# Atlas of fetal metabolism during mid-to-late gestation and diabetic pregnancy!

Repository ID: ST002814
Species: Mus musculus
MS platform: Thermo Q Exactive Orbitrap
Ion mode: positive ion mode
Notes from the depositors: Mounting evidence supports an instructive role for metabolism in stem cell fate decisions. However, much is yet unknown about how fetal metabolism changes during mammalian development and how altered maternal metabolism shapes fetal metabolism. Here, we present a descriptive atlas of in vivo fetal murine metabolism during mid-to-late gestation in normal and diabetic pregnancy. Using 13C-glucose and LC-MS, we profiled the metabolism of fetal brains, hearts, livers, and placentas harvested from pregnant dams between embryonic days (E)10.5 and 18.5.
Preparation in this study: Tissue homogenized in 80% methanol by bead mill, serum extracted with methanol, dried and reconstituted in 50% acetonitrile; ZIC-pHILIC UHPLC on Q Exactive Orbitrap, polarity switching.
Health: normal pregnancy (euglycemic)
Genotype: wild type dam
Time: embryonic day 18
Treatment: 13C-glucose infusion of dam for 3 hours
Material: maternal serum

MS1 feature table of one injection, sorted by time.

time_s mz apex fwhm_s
364 157.0967 3.0e4 113
364 133.0209 2.7e4 22
364 301.0817 2.4e4 19
364 174.1483 2.3e4 35
364 925.4661 1.9e4 22
364 498.2792 1.9e4 22
364 180.1589 1.7e4 70
368 155.0422 2.5e5 29
368 333.1674 1.7e5 26
368 160.1249 1.7e5 13
368 393.1671 1.2e5 32
368 226.0441 1.0e5 29
368 182.1454 7.1e4 25
368 160.1219 7.0e4 23
368 198.0882 6.5e4 26
368 182.0726 6.4e4 32
368 969.0286 6.4e4 41
368 972.2589 5.5e4 38
368 969.5838 4.7e4 26
368 162.0988 4.6e4 32
368 133.0437 4.0e4 25
368 133.1009 3.8e4 29
368 363.1534 3.5e4 16
368 183.0775 3.2e4 26
368 133.0788 3.1e4 38
368 230.1572 2.4e4 19
368 107.8051 1.9e4 22
368 252.0472 1.6e4 29
368 186.1482 1.4e4 35
371 160.1860 2.8e5 13
371 162.1203 2.4e5 13
371 162.0589 2.3e5 29
371 250.0499 1.8e5 64
371 160.1563 1.7e5 22
371 160.0808 1.5e5 26
371 162.0848 1.2e5 16
371 968.9179 1.0e5 38
371 968.3604 9.6e4 35
371 160.1043 7.9e4 29
371 162.1254 7.7e4 23
